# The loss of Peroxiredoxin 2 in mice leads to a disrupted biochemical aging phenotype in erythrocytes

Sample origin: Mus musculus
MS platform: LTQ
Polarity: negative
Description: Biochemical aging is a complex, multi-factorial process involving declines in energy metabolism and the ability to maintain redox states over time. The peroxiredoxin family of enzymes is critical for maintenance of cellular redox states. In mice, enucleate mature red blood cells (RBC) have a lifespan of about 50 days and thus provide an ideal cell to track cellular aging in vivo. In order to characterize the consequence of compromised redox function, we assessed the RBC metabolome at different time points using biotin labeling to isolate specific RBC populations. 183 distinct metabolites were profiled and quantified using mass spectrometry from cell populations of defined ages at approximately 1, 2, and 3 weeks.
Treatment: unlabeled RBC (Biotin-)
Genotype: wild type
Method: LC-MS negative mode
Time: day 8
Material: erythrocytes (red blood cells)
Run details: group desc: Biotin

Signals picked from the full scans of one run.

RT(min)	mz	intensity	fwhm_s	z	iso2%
5.25	412.9	9.0e4	2	1	-
5.25	395.3	3.3e4	3	-	-
5.25	474.6	1.6e4	3	-	-
5.25	473.9	1.6e4	4	-	-
5.26	265.2	3.7e4	2	1	-
5.26	356.9	2.1e4	3	-	-
5.26	397.3	1.9e4	2	-	-
5.26	326.4	1.5e4	2	-	-
5.27	297.2	6.6e4	4	-	-
5.27	250.4	2.5e4	2	-	-
5.27	418.9	2.5e4	1	-	-
5.28	225.2	4.2e4	2	1	-
5.28	831.9	2.3e4	3	-	-
5.28	439.3	2.2e4	4	1	-
5.28	441.3	1.6e4	2	-	-
5.29	213.2	4.2e7	2	1	1
5.29	426.9	3.6e6	2	1	-
5.29	426.1	3.6e5	2	-	-
5.29	258.9	3.3e5	2	1	-
5.29	854.4	4.5e4	2	1	-
5.29	817.9	3.4e4	2	1	17
5.29	272.8	3.4e4	2	-	-
5.29	533.2	3.2e4	3	-	-
5.29	274.2	3.1e4	3	-	-
5.29	232.9	2.6e4	2	-	-
5.29	328.3	2.6e4	2	-	-
5.29	275.2	2.4e4	6	-	-
5.29	561.1	2.0e4	2	-	-
5.29	249.2	2.0e4	4	-	-
5.29	298.3	2.0e4	6	-	-
5.29	389.3	2.0e4	2	-	-
5.29	119.2	1.9e4	2	-	-
5.29	449.4	1.9e4	2	-	-
5.29	340.9	1.9e4	4	-	-
5.29	148.2	1.9e4	2	-	-
5.29	437.6	1.6e4	4	-	-
5.29	477.3	1.4e4	3	-	-
5.30	277.2	1.1e5	3	1	-
5.30	273.8	2.8e4	2	-	-
5.30	310.3	2.2e4	2	-	-
5.30	167.1	2.1e4	2	-	-
5.30	429.6	2.0e4	2	-	-
5.30	376.0	1.9e4	4	-	-
5.30	512.7	1.4e4	3	-	-
5.30	597.3	1.4e4	2	-	-
5.30	299.3	1.3e5	2	-	-
5.30	338.2	2.8e4	2	-	-
5.30	267.2	1.7e4	2	-	-
5.30	341.3	1.6e4	3	-	-
5.30	485.9	1.4e4	3	-	-
5.31	338.9	8.1e4	2	1	-
5.31	399.0	5.2e4	2	1	-
5.31	359.2	2.7e4	3	-	-
5.31	460.4	2.6e4	2	-	-
5.31	384.3	2.3e4	4	-	-
5.31	360.3	2.0e4	2	-	-
5.31	330.8	1.8e4	3	-	-
5.32	385.2	1.0e5	3	1	16
5.32	409.4	6.3e4	2	1	-
5.32	309.2	1.5e4	4	-	-
5.32	311.2	1.6e5	2	1	-
5.32	372.8	6.1e4	2	1	17
5.32	383.1	2.6e4	2	-	-
5.32	413.0	1.5e4	2	-	-
5.33	239.3	3.0e4	2	-	-
5.34	468.1	5.4e4	2	1	-
5.34	106.4	4.9e4	5	-	-
5.34	506.5	4.7e4	2	-	-
5.34	315.4	3.4e4	3	1	-
5.34	466.9	2.5e4	3	-	-
5.34	313.3	2.5e4	3	-	-
5.34	158.4	1.9e4	3	-	-
5.34	240.3	1.6e4	2	-	-
5.35	254.4	1.7e7	2	1	2
5.35	253.5	6.1e6	2	-	-
5.35	252.6	1.2e6	2	-	-
5.35	509.3	1.1e6	2	1	3
5.35	508.3	6.9e5	2	-	-
5.35	507.4	3.4e5	2	-	-
5.35	251.5	2.6e5	2	-	-
5.35	506.3	1.2e5	4	-	-
5.35	300.2	1.0e5	2	-	-
5.35	250.5	3.9e4	2	-	-
5.35	512.2	3.5e4	3	-	-
5.35	314.2	3.1e4	2	-	-
5.35	321.4	2.5e4	2	-	-
5.35	504.8	2.4e4	3	-	-
5.35	466.2	1.7e4	3	-	-
5.35	375.1	1.4e4	5	-	-
5.36	291.3	7.8e4	2	1	-
5.36	480.8	3.3e4	2	-	-
5.36	483.1	2.3e4	2	-	-
5.36	249.4	2.1e4	2	-	-
5.36	273.1	2.0e4	2	-	-
5.36	227.3	1.6e6	2	1	2
5.36	481.5	3.1e4	3	-	-
5.36	497.2	2.3e4	2	1	17
5.36	353.5	1.9e4	2	-	-
5.36	517.0	1.5e4	2	-	-
5.36	397.3	1.5e4	2	-	-
